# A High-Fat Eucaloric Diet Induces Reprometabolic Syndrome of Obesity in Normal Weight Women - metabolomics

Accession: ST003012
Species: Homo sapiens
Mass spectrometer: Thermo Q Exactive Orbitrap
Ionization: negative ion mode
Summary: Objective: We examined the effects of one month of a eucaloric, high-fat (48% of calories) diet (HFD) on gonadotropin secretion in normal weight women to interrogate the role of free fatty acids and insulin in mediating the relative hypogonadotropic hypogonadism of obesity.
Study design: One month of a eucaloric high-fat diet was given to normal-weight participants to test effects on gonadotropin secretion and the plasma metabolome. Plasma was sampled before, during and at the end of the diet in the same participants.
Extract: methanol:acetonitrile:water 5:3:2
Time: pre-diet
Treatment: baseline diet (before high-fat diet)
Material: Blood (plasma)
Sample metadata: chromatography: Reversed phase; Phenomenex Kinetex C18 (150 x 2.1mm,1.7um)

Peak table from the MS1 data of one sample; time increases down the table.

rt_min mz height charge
0.56 441.972 2.0e5 -
0.56 395.968 2.0e5 -
0.56 368.985 1.9e5 -
0.56 140.045 1.8e5 -
0.56 407.990 1.7e5 -
0.56 710.010 1.6e5 -
0.56 131.001 1.6e5 -
0.56 485.979 1.6e5 -
0.56 357.994 1.6e5 -
0.56 159.844 1.6e5 -
0.56 156.983 1.6e5 -
0.56 461.992 1.5e5 -
0.56 100.003 1.5e5 -
0.56 786.975 1.3e5 -
0.56 126.030 1.3e5 -
0.56 123.019 1.3e5 -
0.56 172.027 1.1e5 -
0.56 386.990 1.0e5 -
0.56 696.013 1.0e5 -
0.56 517.991 1.0e5 -
0.56 421.481 1.0e5 -
0.56 302.981 1.0e5 -
0.56 90.008 1.0e5 -
0.56 171.040 8.3e4 -
0.56 176.928 7.2e4 -
0.56 174.051 6.5e4 -
0.56 329.483 4.1e5 -
0.56 246.982 4.0e5 -
0.56 290.993 3.7e5 -
0.56 125.945 3.5e5 -
0.56 123.948 3.5e5 -
0.56 78.917 3.3e5 -
0.56 462.990 2.7e5 -
0.56 464.986 2.3e5 -
0.56 108.918 2.1e5 -
0.56 74.939 1.9e5 -
0.56 201.802 1.8e5 -
0.56 375.985 1.8e5 -
0.56 180.859 1.6e5 -
0.56 161.841 1.4e5 -
0.56 91.965 1.4e5 -
0.56 124.990 1.4e5 -
0.56 252.974 1.3e5 -
0.56 175.024 1.1e5 -
0.56 208.934 8.8e4 -
0.56 150.030 6.8e4 -
0.56 190.038 6.4e4 -
0.57 250.976 4.3e5 -
0.57 354.986 3.2e5 -
0.57 688.997 3.1e5 1
0.57 432.976 2.9e5 -
0.57 330.482 2.9e5 -
0.57 356.983 2.8e5 -
0.57 355.985 2.6e5 -
0.57 415.948 2.2e5 -
0.57 305.977 2.1e5 -
0.57 460.993 2.1e5 -
0.57 357.982 2.0e5 -
0.57 409.986 2.0e5 -
0.57 434.972 1.9e5 -
0.57 358.979 1.5e5 -
0.57 327.486 1.4e5 -
0.57 331.481 1.4e5 -
0.57 447.982 1.4e5 -
0.57 178.858 1.3e5 -
0.57 177.859 1.3e5 -
0.57 174.860 1.2e5 -
0.57 184.941 1.2e5 -
0.57 411.984 1.2e5 -
0.57 110.916 9.6e4 -
0.57 222.010 9.2e4 -
0.57 192.889 8.8e4 -
0.57 173.081 7.0e4 -
0.57 166.061 6.9e4 -
0.57 154.868 3.1e5 -
0.57 762.948 1.8e5 -
0.57 487.976 1.6e5 -
0.57 149.044 1.6e5 -
0.57 417.946 1.6e5 -
0.57 189.040 1.4e5 -
0.57 382.486 1.3e5 -
0.57 165.837 1.1e5 -
0.57 190.892 1.0e5 -
0.57 351.978 1.0e5 -
0.57 118.000 7.5e4 -
0.57 175.839 7.5e4 -
0.57 295.005 7.0e4 -
0.58 85.003 4.5e5 -
0.58 195.050 3.6e5 -
0.58 157.862 3.3e5 -
0.58 182.031 3.2e5 -
0.58 160.061 2.9e5 -
0.58 176.836 2.4e5 -
0.58 165.040 2.2e5 -
0.58 156.924 2.1e5 -
0.58 286.026 1.7e5 -
0.58 151.873 1.6e5 -
0.58 191.055 1.4e5 -
0.58 96.921 1.4e5 -
0.58 335.982 1.3e5 -
0.58 369.983 1.3e5 -
0.58 224.007 1.2e5 -
0.58 200.931 1.2e5 -
0.58 366.986 1.1e5 -
0.58 116.003 8.9e4 -
0.58 198.934 8.4e4 -
0.58 173.842 8.1e4 -
0.58 441.925 7.8e4 -
0.58 252.881 7.5e4 -
0.58 158.938 7.4e4 -
0.58 152.001 6.2e4 -
0.58 461.007 6.1e4 -
0.59 106.040 4.4e5 -
0.59 91.002 4.1e5 -
0.59 204.994 4.0e5 -
0.59 111.019 3.1e5 -
0.59 130.050 2.9e5 -
0.59 107.024 2.3e5 -
0.59 108.019 2.2e5 -
0.59 156.865 2.1e5 -
0.59 189.087 1.9e5 -
0.59 181.000 1.7e5 -
0.59 403.950 1.7e5 -
0.59 96.019 1.7e5 -
0.59 463.954 1.6e5 -
0.59 125.000 1.4e5 -
0.59 710.980 1.4e5 -
0.59 139.025 1.3e5 -
0.59 138.030 1.2e5 -
0.59 437.917 7.4e4 -
0.59 126.018 7.0e4 -
0.59 80.024 5.3e4 -
0.59 105.044 4.9e4 -
0.59 296.038 3.1e5 -
0.59 266.947 3.0e5 -
0.59 199.010 3.0e5 -
0.59 206.031 2.9e5 -
0.59 112.998 2.6e5 -
0.59 124.014 2.2e5 -
0.59 549.998 1.9e5 -
0.59 264.998 1.6e5 -
0.59 137.873 1.5e5 -
0.59 110.023 9.7e4 -
0.59 264.989 9.3e4 -
0.59 140.009 9.3e4 -
0.59 443.921 9.2e4 -
0.59 112.014 9.2e4 -
0.59 139.870 9.1e4 -
0.59 176.981 6.0e4 -
0.60 224.979 4.3e5 -
0.60 201.025 2.1e5 -
0.60 146.982 2.0e5 -
0.60 99.924 1.8e5 -
0.60 98.965 1.7e5 -
0.60 234.976 1.5e5 -
0.60 165.004 1.5e5 -
0.60 187.009 1.3e5 -
0.60 187.041 1.3e5 -
0.60 90.018 1.1e5 -
0.60 172.946 1.1e5 -
0.60 171.027 7.9e4 -
0.60 215.936 7.0e4 -
0.60 150.066 6.4e4 -
0.60 236.971 5.8e4 -
0.60 293.993 5.0e4 -
0.60 121.013 4.8e4 -
0.60 142.025 4.1e4 -
0.60 135.970 4.0e5 -
0.60 260.024 3.6e5 -
0.60 104.042 3.1e5 -
0.60 73.028 2.8e5 -
0.60 209.045 2.8e5 -
0.60 132.899 2.7e5 -
0.60 112.984 2.1e5 -
0.60 254.990 1.9e5 -
0.60 137.891 1.9e5 -
0.60 150.889 1.8e5 -
0.60 181.036 1.7e5 -
0.60 349.006 1.6e5 -
0.60 187.097 1.4e5 -
0.60 198.028 1.3e5 -
0.60 142.050 1.2e5 -
0.60 127.014 1.2e5 -
0.60 144.066 1.1e5 -
0.60 73.969 1.1e5 -
0.60 157.011 7.6e4 -
0.60 124.039 6.8e4 -
0.60 118.898 6.8e4 -
0.60 213.879 6.6e4 -
0.60 185.962 5.9e4 -
0.60 133.049 5.9e4 -
0.60 127.039 5.8e4 -
0.60 152.886 5.5e4 -
0.60 158.081 4.9e4 -
0.60 151.006 4.6e4 -
0.61 346.011 4.3e5 -
0.61 181.050 2.9e5 -
0.61 162.893 2.0e5 -
0.61 383.967 1.7e5 -
0.61 160.892 1.5e5 -
0.61 159.893 1.4e5 -
0.61 144.011 9.8e4 -
0.61 318.016 9.1e4 -
0.61 383.987 8.4e4 -
0.61 634.998 6.7e4 -
0.61 631.998 5.9e4 -
0.61 162.966 4.3e4 -
0.61 240.871 4.1e4 -
0.61 146.035 3.7e4 -
0.61 462.070 3.7e4 -
0.61 173.998 3.2e4 -
0.61 172.957 3.6e5 -
0.61 194.905 1.3e5 -
0.61 260.999 1.1e5 -
0.61 244.998 9.6e4 -
0.61 150.022 8.6e4 -
0.61 84.989 5.7e4 -
0.61 156.066 5.4e4 -
0.61 100.984 4.5e4 -
0.61 573.994 2.9e4 -
0.62 250.031 1.1e5 -
0.62 230.992 4.5e4 -
0.63 121.028 3.3e5 -
0.63 253.032 3.6e4 -
0.63 203.020 2.7e5 -
0.63 243.039 1.6e5 -
0.63 411.004 1.5e5 -
0.63 205.017 7.9e4 -
0.63 249.021 6.0e4 -
0.63 272.087 3.9e4 -
0.63 98.954 2.4e4 -
0.64 167.043 2.5e5 -
0.64 120.011 1.8e5 -
0.64 292.059 8.8e4 -
0.64 274.141 6.7e4 -
0.64 265.021 5.5e4 -
0.64 430.063 5.2e4 -
0.64 186.038 4.8e4 -
0.64 418.043 4.6e4 -
0.64 391.032 4.4e4 -
0.64 509.094 3.3e4 -
0.64 175.024 4.1e5 -
0.64 223.046 4.0e5 -
0.64 323.110 3.9e5 -
0.64 117.018 3.8e5 -
0.64 213.017 3.2e5 -
0.64 313.113 3.1e5 -
0.64 125.023 3.0e5 -
0.64 381.978 2.8e5 1
0.64 193.035 2.8e5 -
0.64 95.012 2.7e5 -
0.64 304.000 2.7e5 -
0.64 146.058 2.4e5 -
0.64 247.023 2.1e5 -
0.64 141.018 2.0e5 -
0.64 299.098 1.9e5 -
0.64 357.104 1.8e5 -
0.64 237.061 1.7e5 -
0.64 241.999 1.6e5 -
0.64 99.007 1.6e5 -
0.64 213.049 1.6e5 -
0.64 344.075 1.6e5 -
0.64 271.067 1.3e5 -
0.64 300.076 1.3e5 -
0.64 347.108 1.1e5 -
0.64 99.044 1.1e5 -
0.64 461.086 1.1e5 -
0.64 83.012 1.1e5 -
0.64 222.062 1.0e5 -
0.64 147.029 1.0e5 -
0.64 296.099 1.0e5 -
0.64 163.024 9.3e4 -
0.64 97.028 8.9e4 -
0.64 488.035 7.5e4 -
0.64 242.052 7.2e4 -
0.64 253.056 7.1e4 -
0.64 168.066 7.0e4 -
0.64 218.067 7.0e4 -
0.64 405.048 6.9e4 -
0.64 321.080 6.6e4 -
0.64 156.027 6.3e4 -
0.64 282.083 5.8e4 -
0.64 275.018 5.6e4 -
0.64 170.043 5.5e4 -
0.64 302.101 5.3e4 -
0.64 255.072 4.6e4 -
0.64 107.034 4.2e4 -
0.64 550.047 3.9e4 -
0.64 296.992 3.8e4 -
0.64 144.029 3.8e4 -
0.65 307.115 1.3e5 -
0.65 434.107 1.2e5 -
0.65 226.057 9.9e4 -
0.65 355.136 8.5e4 -
0.65 353.561 8.4e4 -
0.65 139.983 7.6e4 -
0.65 316.117 6.7e4 -
0.65 464.058 5.0e4 -
0.65 200.053 4.5e4 -
0.65 139.014 2.0e4 -
0.65 282.120 1.8e5 -
0.65 157.036 1.4e5 -
0.65 381.102 8.8e4 -
0.65 217.048 4.6e4 -
0.66 306.167 1.4e5 -
0.66 340.161 1.3e5 -
0.66 417.059 1.1e5 -
0.66 151.060 1.1e5 -
0.66 366.109 1.1e5 -
0.66 176.092 8.7e4 -
0.66 341.109 5.7e4 -
0.66 261.059 5.6e4 -
0.66 162.076 5.0e4 -
0.66 261.979 4.4e4 -
0.66 139.000 2.6e4 -
0.67 206.103 4.4e5 -
0.67 142.050 9.6e4 -
0.67 196.074 9.5e4 -
0.67 222.098 8.2e4 -
0.67 151.039 7.9e4 -
0.67 227.104 6.2e4 -
0.67 173.092 3.6e5 -
0.67 199.037 1.8e5 -
0.67 151.025 1.7e5 -
0.67 215.041 1.1e5 -
0.67 134.027 8.7e4 -
0.67 127.075 2.5e4 -
0.67 187.905 2.4e4 -
0.68 279.039 2.4e5 -
0.68 157.086 2.3e5 -
0.68 245.078 1.8e5 -
0.68 137.023 1.8e5 -
0.68 140.009 1.7e5 -
0.68 159.102 1.7e5 -
0.68 328.108 1.6e5 -
0.68 295.028 1.5e5 -
0.68 184.058 1.2e5 -
0.68 289.068 9.5e4 -
0.68 79.956 9.0e4 -
0.68 314.056 8.9e4 -
0.68 117.067 8.6e4 -
0.68 145.086 7.8e4 -
0.68 238.025 7.4e4 -
0.68 144.065 6.7e4 -
0.68 153.030 5.8e4 -
0.68 150.039 5.2e4 -
0.68 277.074 5.1e4 -
0.68 164.038 3.7e4 -
0.68 155.070 3.5e4 -
0.68 255.233 3.2e4 -
0.68 283.994 3.2e5 -
0.68 100.932 2.1e5 -
0.68 171.102 1.7e5 -
0.68 331.995 1.6e5 -
0.68 285.003 1.4e5 1
0.68 198.075 1.1e5 -
0.68 403.069 1.0e5 -
0.68 334.126 8.4e4 -
0.68 158.892 8.1e4 -
0.68 202.048 7.8e4 -
0.68 92.927 7.2e4 -
0.68 98.965 6.8e4 -
0.68 151.050 6.7e4 -
0.68 283.030 5.9e4 -
0.68 403.926 5.6e4 -
0.68 319.008 4.9e4 -
0.68 134.046 4.7e4 -
0.68 237.015 4.7e4 -
0.68 347.014 4.5e4 -
0.68 149.060 3.5e4 -
0.68 133.040 3.3e4 -
0.68 129.066 3.2e4 -
0.68 573.994 3.1e4 -
0.68 342.998 2.8e4 -
0.68 509.094 2.7e4 -
0.69 143.915 2.8e5 -
0.69 130.943 2.7e5 -
0.69 156.022 1.0e5 -
0.69 153.016 9.7e4 -
0.69 150.889 8.8e4 -
0.69 201.038 7.8e4 -
0.69 171.047 6.9e4 -
0.69 121.030 5.2e4 -
0.69 105.044 5.0e4 -
0.69 118.898 4.4e4 -
0.69 142.995 4.0e4 -
0.69 93.000 4.0e4 -
0.69 205.052 3.6e4 -
0.69 161.099 3.4e4 -
0.69 630.992 2.9e4 -
0.69 128.971 2.7e4 -
0.69 124.039 2.6e4 -
0.70 160.935 8.5e4 -
0.70 116.971 8.0e4 -
0.70 144.915 3.8e4 -
0.70 201.025 3.2e4 -
0.70 178.972 3.1e4 -
0.70 118.968 2.8e4 -
0.70 116.920 2.3e4 -
0.70 176.993 2.2e4 -
